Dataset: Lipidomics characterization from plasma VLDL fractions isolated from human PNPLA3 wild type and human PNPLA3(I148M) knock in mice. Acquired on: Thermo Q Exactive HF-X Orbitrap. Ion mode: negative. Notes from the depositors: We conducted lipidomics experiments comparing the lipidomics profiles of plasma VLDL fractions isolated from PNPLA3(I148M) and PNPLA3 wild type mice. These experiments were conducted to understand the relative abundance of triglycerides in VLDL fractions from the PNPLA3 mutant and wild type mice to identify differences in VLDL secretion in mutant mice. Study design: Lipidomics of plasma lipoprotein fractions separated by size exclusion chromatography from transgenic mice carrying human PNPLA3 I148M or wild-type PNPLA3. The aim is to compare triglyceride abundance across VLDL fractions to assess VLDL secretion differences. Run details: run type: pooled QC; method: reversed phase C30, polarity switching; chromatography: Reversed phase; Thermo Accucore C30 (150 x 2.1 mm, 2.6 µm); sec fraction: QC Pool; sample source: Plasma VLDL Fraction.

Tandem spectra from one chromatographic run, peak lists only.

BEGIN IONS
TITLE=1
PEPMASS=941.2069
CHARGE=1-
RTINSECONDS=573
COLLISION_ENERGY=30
180.0456 49
181.9097 57
340.4006 58
699.8677 100
END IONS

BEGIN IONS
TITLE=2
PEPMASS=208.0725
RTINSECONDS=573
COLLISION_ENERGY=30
55.0656 8
58.0134 9
82.9659 8
110.0394 10
111.1460 9
149.0936 10
166.0613 100
188.9239 10
END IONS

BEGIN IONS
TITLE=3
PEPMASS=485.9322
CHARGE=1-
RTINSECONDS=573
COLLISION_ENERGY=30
57.9054 30
61.9873 100
100.0622 27
158.8294 37
292.3598 32
307.1316 39
391.1849 30
END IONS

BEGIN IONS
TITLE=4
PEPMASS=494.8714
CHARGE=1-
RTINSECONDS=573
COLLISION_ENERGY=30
59.0128 100
59.9523 71
61.0241 72
174.0733 71
468.1435 92
END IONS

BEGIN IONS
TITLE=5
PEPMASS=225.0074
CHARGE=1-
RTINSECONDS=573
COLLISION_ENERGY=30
74.8941 9
133.1637 11
191.2191 9
201.0196 11
208.9760 20
225.0071 100
END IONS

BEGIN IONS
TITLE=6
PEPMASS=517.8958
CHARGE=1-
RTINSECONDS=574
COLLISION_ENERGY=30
61.9873 100
68.0467 65
106.0228 77
198.0238 87
231.8109 74
270.1104 79
381.1028 68
401.3794 65
END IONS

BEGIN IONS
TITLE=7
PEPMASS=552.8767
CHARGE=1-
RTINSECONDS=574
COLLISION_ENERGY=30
138.0609 89
142.9370 97
249.1972 86
318.2692 100
END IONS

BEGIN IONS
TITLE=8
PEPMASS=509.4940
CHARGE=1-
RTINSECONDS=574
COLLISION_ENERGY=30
59.0127 79
91.0208 45
195.0650 41
220.1877 38
248.7923 39
354.2723 34
509.4926 100
END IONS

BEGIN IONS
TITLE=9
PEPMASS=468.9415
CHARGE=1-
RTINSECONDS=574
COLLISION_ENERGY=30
103.0148 100
105.8720 89
151.8326 89
236.0666 94
375.9796 88
END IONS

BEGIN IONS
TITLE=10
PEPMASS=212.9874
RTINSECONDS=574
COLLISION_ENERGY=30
54.0384 4
57.0651 4
61.9873 4
68.9947 5
85.0032 4
112.9845 13
118.9232 35
128.0092 100
148.8173 4
166.9931 4
168.9889 35
200.0896 4
END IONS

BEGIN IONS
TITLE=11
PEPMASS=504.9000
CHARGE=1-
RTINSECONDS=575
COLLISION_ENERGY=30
72.9765 88
201.8793 65
269.7628 81
283.0654 80
298.0287 100
303.0503 83
330.1069 83
END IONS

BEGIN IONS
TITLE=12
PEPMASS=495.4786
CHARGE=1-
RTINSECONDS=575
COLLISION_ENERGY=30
59.0127 100
82.8716 24
90.0642 25
109.1281 30
117.9895 27
178.9983 26
271.9963 29
272.9130 29
302.9907 31
353.7643 28
465.4683 49
495.4777 95
END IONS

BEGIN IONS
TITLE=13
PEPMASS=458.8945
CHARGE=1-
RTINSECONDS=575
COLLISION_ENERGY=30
114.0630 66
154.8747 62
155.0009 81
164.8195 62
185.0012 78
211.8883 64
264.7219 67
271.1248 73
280.8884 86
349.2782 100
441.7649 74
END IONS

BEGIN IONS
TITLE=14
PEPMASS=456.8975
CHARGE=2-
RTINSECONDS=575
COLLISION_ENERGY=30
67.1475 17
77.0343 16
83.4840 20
84.4659 15
86.6445 17
86.8601 15
124.6162 19
150.3730 16
156.6384 17
162.1136 20
176.9173 16
213.7058 100
214.0288 17
214.3245 18
289.1198 18
302.5922 21
365.8305 17
493.0121 23
END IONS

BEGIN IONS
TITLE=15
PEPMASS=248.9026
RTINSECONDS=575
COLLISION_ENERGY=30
248.9426 1
248.9731 100
248.9971 1
249.0036 1
249.0456 1
END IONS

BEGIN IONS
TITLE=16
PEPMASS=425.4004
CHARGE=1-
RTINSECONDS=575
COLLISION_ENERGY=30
58.0083 7
59.0127 100
59.0902 7
81.0787 6
123.0020 7
144.0608 7
162.0976 8
202.0217 7
219.2127 9
324.7384 7
379.3947 8
395.3896 19
425.4004 64
END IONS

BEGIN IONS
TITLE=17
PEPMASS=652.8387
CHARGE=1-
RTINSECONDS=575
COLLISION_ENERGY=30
62.0793 18
100.9326 78
115.9197 100
158.9747 66
162.0971 23
172.0553 18
173.0627 19
216.2410 19
223.8841 18
250.9386 20
275.1788 22
367.3575 28
END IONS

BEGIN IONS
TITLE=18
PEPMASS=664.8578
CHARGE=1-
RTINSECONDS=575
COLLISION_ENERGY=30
51.9656 41
93.9123 33
100.9326 99
115.9198 100
158.9748 94
190.8350 32
309.0582 34
427.6964 40
431.5017 37
441.9861 34
END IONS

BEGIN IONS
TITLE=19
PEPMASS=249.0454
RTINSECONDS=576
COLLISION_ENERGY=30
211.1753 100
END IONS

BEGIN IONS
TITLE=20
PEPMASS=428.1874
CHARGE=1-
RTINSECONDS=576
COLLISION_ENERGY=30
52.2523 18
52.4118 18
53.3952 18
59.5107 17
66.8146 18
87.3406 18
87.6622 18
89.2063 18
123.7814 18
189.8325 21
214.5386 100
277.5079 25
302.5909 23
302.6084 28
354.5117 22
372.0234 21
END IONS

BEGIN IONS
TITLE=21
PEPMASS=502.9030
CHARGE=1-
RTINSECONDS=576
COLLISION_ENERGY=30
70.9951 16
75.0481 17
76.9772 14
83.0934 15
192.1496 19
212.1101 100
212.1225 24
212.1273 18
354.9400 21
482.2793 20
END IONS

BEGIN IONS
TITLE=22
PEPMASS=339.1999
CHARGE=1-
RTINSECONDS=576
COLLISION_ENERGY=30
51.9053 4
127.1060 5
128.1570 5
162.1105 5
196.1991 5
212.8075 32
228.0801 5
290.1949 5
339.1998 100
END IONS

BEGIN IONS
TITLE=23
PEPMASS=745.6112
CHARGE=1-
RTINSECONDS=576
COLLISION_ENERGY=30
61.9873 24
87.1032 17
125.8685 13
168.0424 29
210.8766 100
210.8894 83
210.8961 14
263.1059 16
369.3227 15
381.1029 16
403.0034 14
685.5310 19
END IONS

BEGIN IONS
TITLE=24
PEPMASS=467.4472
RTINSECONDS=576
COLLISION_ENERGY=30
57.0276 14
59.0127 81
87.0441 23
145.8566 14
239.3004 14
413.0731 14
423.4197 68
437.4380 35
467.4465 100
END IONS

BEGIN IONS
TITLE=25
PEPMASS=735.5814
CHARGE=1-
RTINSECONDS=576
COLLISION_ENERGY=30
56.0291 63
56.9227 68
82.9129 81
131.8745 76
250.9445 73
471.4811 88
686.9557 90
713.0079 100
END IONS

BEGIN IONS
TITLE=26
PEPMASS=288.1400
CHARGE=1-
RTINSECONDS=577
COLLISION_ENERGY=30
56.0612 10
69.9424 10
72.9020 9
88.0716 9
95.8803 10
99.9247 12
100.9323 11
202.0298 30
210.8822 100
210.8949 23
230.0981 17
245.0848 75
END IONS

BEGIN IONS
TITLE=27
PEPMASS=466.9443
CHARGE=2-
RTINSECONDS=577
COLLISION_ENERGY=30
101.2819 19
102.1530 19
112.8872 19
116.1942 19
127.5475 18
133.3070 19
136.0632 20
150.4226 21
195.4883 24
208.5356 22
224.2295 21
241.9187 19
298.0660 22
300.3735 22
302.5948 100
322.0290 20
329.8719 20
421.3900 21
423.4199 40
437.4338 24
444.6320 20
700.2271 26
END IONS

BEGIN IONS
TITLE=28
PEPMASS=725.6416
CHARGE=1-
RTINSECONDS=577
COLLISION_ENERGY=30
60.5204 26
80.8236 32
82.4812 24
83.7725 24
85.2684 26
90.3880 24
110.5099 27
292.9880 29
299.1828 27
302.6060 100
538.7542 32
END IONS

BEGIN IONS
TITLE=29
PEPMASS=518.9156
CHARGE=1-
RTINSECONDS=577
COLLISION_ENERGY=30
54.0695 78
155.9545 100
186.0331 93
206.0237 90
214.0154 79
335.9256 86
490.2269 91
END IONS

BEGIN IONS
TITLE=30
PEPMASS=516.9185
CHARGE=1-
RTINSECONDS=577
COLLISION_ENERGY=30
83.4926 7
90.2968 6
106.3843 6
113.2822 6
139.4375 7
151.4018 7
188.2408 7
200.1793 7
210.5786 100
273.8348 8
302.6064 23
END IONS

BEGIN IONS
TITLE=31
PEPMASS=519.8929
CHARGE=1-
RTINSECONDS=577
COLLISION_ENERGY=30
61.9873 100
72.9421 26
88.0042 25
112.0351 23
118.0262 24
143.9574 28
162.0898 32
214.2155 26
END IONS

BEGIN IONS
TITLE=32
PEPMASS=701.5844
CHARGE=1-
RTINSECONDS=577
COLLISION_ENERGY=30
51.0682 83
110.9738 89
120.8828 90
120.9271 92
130.8274 96
155.9000 81
160.1798 89
209.0448 93
282.2798 93
353.7930 86
406.1932 100
603.4327 100
END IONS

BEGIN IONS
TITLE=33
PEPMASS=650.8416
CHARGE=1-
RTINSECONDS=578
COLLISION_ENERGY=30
51.9208 6
77.9244 5
84.0510 5
100.9324 19
115.9196 16
125.0963 6
145.1311 6
158.9745 17
161.1820 5
162.1045 5
168.9837 5
187.1720 5
210.1964 100
220.2038 5
324.1993 5
380.0903 5
443.3212 6
473.3280 7
479.2211 6
536.7409 7
616.5739 6
641.8519 6
END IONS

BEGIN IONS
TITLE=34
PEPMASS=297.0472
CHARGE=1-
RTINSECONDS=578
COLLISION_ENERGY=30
100.0434 6
149.0089 6
204.2465 6
210.2666 100
281.0150 9
294.9487 7
297.0474 41
END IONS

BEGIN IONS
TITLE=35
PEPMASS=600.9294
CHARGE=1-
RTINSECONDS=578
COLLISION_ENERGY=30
118.9554 72
119.8338 64
158.0563 74
161.9384 75
177.2096 70
188.8897 70
387.1817 79
393.0133 75
462.6691 100
END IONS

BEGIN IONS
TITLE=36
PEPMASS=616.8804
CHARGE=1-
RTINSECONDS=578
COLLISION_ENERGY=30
100.9325 19
115.9197 30
158.9749 24
174.8741 7
210.2101 24
210.2226 100
236.8687 7
245.1861 7
269.7003 7
380.1781 8
460.1275 7
END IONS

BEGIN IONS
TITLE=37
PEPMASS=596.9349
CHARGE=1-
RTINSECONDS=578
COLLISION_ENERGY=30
80.9453 41
100.9325 100
115.9199 53
131.1030 39
158.9745 81
207.8583 41
253.9005 49
382.0004 44
438.1714 48
507.4164 44
538.4086 51
END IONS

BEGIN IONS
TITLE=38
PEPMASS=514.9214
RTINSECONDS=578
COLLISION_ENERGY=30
81.9880 8
141.9243 10
210.8810 100
210.8924 16
236.0057 9
298.7747 8
325.2197 9
341.7801 11
421.1393 10
435.3275 11
443.6659 9
460.4453 10
END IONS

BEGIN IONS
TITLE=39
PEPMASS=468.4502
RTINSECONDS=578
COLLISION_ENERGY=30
59.0129 100
61.0445 49
157.0528 57
207.9697 56
241.8653 68
292.2333 55
424.4242 84
437.9236 49
446.3273 52
451.3873 54
468.4501 100
END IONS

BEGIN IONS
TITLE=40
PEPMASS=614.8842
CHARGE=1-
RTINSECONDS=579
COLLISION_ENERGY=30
51.0102 64
57.0762 66
63.9536 71
87.9603 73
98.0780 77
100.8672 64
115.9196 83
132.8654 69
138.1628 63
381.4502 81
509.2786 100
610.9649 82
613.3815 92
END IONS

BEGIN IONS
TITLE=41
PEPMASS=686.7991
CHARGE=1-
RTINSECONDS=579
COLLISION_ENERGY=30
74.9577 10
115.9197 17
143.1347 12
158.9749 13
211.1507 19
211.1603 100
211.1731 30
279.0369 11
END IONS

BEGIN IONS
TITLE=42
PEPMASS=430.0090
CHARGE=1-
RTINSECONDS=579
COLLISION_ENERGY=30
50.9844 10
59.0278 10
64.0863 13
85.0182 10
103.9148 10
120.9467 12
128.0093 100
191.0843 11
238.8814 12
279.0103 12
340.2851 12
390.4820 12
413.8277 13
END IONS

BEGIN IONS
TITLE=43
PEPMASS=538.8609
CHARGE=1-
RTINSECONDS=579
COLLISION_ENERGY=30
240.8535 83
245.8345 100
262.0715 80
270.0593 82
281.2502 92
436.7112 95
END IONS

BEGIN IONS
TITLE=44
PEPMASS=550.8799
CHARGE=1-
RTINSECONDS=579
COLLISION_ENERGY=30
61.9495 17
65.0255 17
82.0349 16
147.1521 16
162.1064 18
213.0656 100
215.9765 16
252.9489 20
452.7841 20
540.0372 16
END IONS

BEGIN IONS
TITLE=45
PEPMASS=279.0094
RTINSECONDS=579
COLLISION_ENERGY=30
104.0007 5
115.1358 5
128.0092 100
156.9871 6
162.0954 6
232.9247 7
END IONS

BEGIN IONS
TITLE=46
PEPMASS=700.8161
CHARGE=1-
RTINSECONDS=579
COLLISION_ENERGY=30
62.9201 9
92.0620 9
100.9324 16
102.0029 9
115.9195 36
149.0769 9
210.7568 100
210.7707 18
210.7729 22
461.9349 10
585.5498 11
END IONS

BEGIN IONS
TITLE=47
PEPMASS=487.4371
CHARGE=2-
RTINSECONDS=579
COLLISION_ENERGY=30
81.0591 18
81.7315 18
85.6452 20
87.7697 22
90.6452 18
91.2527 19
96.5374 19
106.0359 17
107.5100 26
108.6328 22
111.2261 19
128.7647 19
145.3622 19
173.7238 21
195.7790 20
214.5439 100
238.6516 21
295.7031 21
302.6004 37
393.6634 21
454.3728 23
533.0392 19
END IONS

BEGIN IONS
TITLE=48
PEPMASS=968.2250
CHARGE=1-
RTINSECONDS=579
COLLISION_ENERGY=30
90.9739 100
145.9210 81
160.9833 90
386.2516 98
END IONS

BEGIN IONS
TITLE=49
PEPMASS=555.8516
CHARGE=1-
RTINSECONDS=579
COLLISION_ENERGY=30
61.9873 100
78.9778 37
89.0190 36
93.0167 59
135.0981 32
162.0879 39
306.7541 47
358.8334 36
END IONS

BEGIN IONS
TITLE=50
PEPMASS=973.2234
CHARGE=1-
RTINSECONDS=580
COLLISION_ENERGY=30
130.8416 83
188.0011 81
544.0393 97
576.1379 100
END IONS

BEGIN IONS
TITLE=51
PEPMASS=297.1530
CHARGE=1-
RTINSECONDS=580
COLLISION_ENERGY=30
58.9819 1
134.0680 2
149.0087 2
206.9207 1
281.0153 4
297.1530 100
END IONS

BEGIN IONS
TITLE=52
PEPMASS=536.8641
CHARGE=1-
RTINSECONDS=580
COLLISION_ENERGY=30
61.9852 81
64.0736 86
95.9553 87
280.0869 97
294.3103 92
455.3029 91
490.3060 100
494.0757 88
501.8544 85
END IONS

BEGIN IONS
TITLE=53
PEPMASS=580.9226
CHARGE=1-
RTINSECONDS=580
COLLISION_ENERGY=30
63.9521 59
72.0744 56
100.9327 68
115.9199 100
158.9754 70
161.1667 59
204.2422 61
220.7801 56
311.8568 59
335.3950 60
411.7467 70
426.1300 65
449.9028 78
506.1074 68
END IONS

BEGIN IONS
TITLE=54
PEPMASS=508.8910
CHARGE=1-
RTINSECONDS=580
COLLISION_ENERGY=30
59.0127 16
59.0808 10
162.1134 10
211.1221 100
218.9281 11
233.9124 9
252.8029 10
378.8575 10
409.8657 10
503.7263 10
END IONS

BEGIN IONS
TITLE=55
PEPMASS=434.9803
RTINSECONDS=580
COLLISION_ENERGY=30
61.9673 77
89.0335 68
96.9979 90
143.8130 88
157.0164 98
162.0091 80
162.0998 100
173.2218 89
225.2801 88
258.8088 96
312.3622 87
364.2101 88
373.2166 89
END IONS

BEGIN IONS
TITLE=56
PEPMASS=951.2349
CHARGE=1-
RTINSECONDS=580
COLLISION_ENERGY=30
70.9438 2
74.9897 8
91.0210 79
93.0001 3
97.0981 3
114.1441 2
149.0086 19
165.0401 100
223.0281 72
239.0593 5
245.9557 3
261.7670 3
290.2318 3
297.0468 9
432.7349 3
623.1877 3
681.2841 3
END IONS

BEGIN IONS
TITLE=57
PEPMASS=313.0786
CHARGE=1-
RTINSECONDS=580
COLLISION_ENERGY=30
67.0548 2
72.0672 2
74.9897 8
91.0210 100
93.0002 2
162.1151 2
210.9674 3
210.9771 17
210.9902 6
280.0988 3
280.9192 2
297.0476 6
END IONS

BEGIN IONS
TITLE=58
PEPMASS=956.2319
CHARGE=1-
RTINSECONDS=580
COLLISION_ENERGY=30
91.0209 100
91.9725 67
165.0399 87
178.7866 47
231.9177 50
306.1559 47
385.9044 56
425.1022 52
527.2968 52
650.8048 57
END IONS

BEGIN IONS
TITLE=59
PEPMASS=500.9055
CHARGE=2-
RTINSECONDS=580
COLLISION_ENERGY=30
78.0254 36
82.5707 33
86.4093 35
110.1804 34
129.4565 35
188.7932 44
214.5360 100
214.5477 76
227.5022 34
285.6318 38
302.5941 46
END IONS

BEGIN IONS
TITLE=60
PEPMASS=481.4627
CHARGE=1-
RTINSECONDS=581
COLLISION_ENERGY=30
52.9510 11
59.0127 100
85.9941 13
178.1994 12
235.9336 11
255.9141 12
314.8403 11
315.2607 11
409.3104 18
435.4589 12
451.4533 33
481.4623 58
END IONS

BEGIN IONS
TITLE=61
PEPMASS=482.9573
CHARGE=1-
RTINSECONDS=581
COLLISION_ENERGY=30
76.8776 90
156.1625 89
228.7389 100
306.1041 97
362.3320 98
END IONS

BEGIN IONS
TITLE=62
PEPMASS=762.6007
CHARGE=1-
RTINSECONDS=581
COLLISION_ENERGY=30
61.9873 100
71.0923 8
260.8756 9
345.0005 9
434.1686 8
555.0356 8
562.9387 8
695.2151 8
END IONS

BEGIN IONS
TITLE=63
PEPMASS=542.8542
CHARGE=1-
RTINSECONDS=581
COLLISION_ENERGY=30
51.9738 97
81.0082 83
109.1434 100
116.1499 97
122.9282 85
143.8287 87
170.0223 100
212.0314 99
222.8266 87
END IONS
